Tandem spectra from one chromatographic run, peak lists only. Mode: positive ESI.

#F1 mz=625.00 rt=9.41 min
84.960[34] 98.962[16] 100.076[16] 201.047[39] 209.096[22] 210.103[19] 279.095[45] 319.225[24] 351.132[25] 357.148[56] 357.261[25] 365.137[36] 394.330[33] 401.288[100] 402.292[22] 415.210[23] 451.231[36] 611.306[18]

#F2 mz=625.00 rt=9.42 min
84.960[25] 98.962[12] 201.048[26] 209.097[16] 210.104[17] 279.095[28] 301.077[12] 319.225[19] 321.241[12] 351.132[18] 357.148[37] 357.263[14] 365.137[21] 394.330[31] 401.288[100] 402.292[19] 415.211[17] 451.232[28]

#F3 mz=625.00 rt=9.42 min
84.960[20] 98.962[9] 201.047[19] 209.096[12] 210.104[12] 279.094[23] 301.076[9] 319.225[15] 321.240[9] 351.131[11] 357.147[23] 365.137[11] 394.329[23] 401.288[100] 402.292[20] 415.210[11] 451.231[24] 611.304[9]

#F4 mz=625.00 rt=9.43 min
84.960[18] 98.962[8] 100.076[8] 201.047[17] 209.097[9] 210.103[9] 279.094[19] 301.077[8] 319.225[13] 321.241[9] 351.131[9] 357.148[19] 394.331[20] 401.288[100] 402.292[21] 415.211[10] 451.231[22] 611.306[9]

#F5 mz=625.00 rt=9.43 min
84.960[19] 98.961[8] 100.076[8] 201.047[22] 209.098[7] 210.104[6] 279.095[23] 301.076[10] 319.225[14] 321.240[9] 351.132[7] 357.148[17] 394.329[15] 401.288[100] 402.291[20] 415.209[7] 451.231[21] 611.305[10]

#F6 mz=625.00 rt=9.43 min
84.960[22] 98.962[12] 100.076[10] 124.088[6] 201.047[22] 279.094[23] 301.077[11] 311.197[5] 319.225[15] 321.240[12] 351.130[6] 357.148[16] 365.135[7] 394.330[12] 401.288[100] 402.292[19] 451.231[23] 611.305[11]

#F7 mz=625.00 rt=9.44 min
84.960[31] 98.962[13] 100.076[14] 124.087[8] 201.047[29] 279.094[33] 301.076[13] 311.201[7] 319.225[20] 321.241[15] 351.131[8] 357.148[17] 365.138[12] 394.330[9] 401.288[100] 402.292[18] 451.232[21] 611.305[12]

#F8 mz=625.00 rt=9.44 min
84.960[38] 98.962[19] 100.076[16] 124.088[10] 201.047[35] 279.094[37] 280.099[9] 301.077[19] 319.225[27] 321.240[21] 357.148[18] 365.137[22] 401.289[100] 402.293[17] 445.313[15] 451.231[22] 533.367[9] 611.306[17]

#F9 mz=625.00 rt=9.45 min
84.960[57] 98.962[25] 100.076[24] 124.087[17] 201.047[54] 279.094[58] 301.077[29] 319.225[42] 321.242[31] 337.179[12] 337.235[12] 357.148[23] 365.136[43] 401.287[100] 402.291[19] 445.315[48] 451.231[27] 611.305[19]

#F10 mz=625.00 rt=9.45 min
84.960[57] 98.962[29] 100.077[25] 124.087[16] 201.047[57] 279.094[66] 280.098[13] 301.076[27] 319.226[38] 321.241[29] 357.148[18] 365.136[57] 401.287[85] 402.291[16] 445.315[100] 446.318[19] 451.231[18] 611.307[21]

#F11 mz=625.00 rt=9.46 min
84.961[34] 98.962[16] 100.076[16] 124.086[8] 201.047[33] 279.094[34] 301.076[13] 319.226[23] 321.242[18] 357.148[10] 365.136[40] 401.287[40] 402.293[8] 423.250[7] 445.315[100] 446.318[22] 451.231[10] 611.305[9]

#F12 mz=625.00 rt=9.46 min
84.960[24] 98.962[12] 100.077[10] 124.088[7] 201.047[27] 279.094[30] 301.076[13] 319.225[17] 321.241[11] 337.181[6] 357.149[6] 365.137[29] 366.140[6] 401.289[26] 423.252[7] 445.315[100] 446.318[22] 611.305[6]

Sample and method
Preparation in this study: Root exudates from hydroponic cultures; Acquity UPLC (T3 column) with Xevo G2-XS Q-TOF, positive mode, DIA acquisition.
Method: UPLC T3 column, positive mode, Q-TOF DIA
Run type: pooled QC
Project: CoverCrop RootExudates LCMS/MS DIA
Tags: cover crops, root exudates
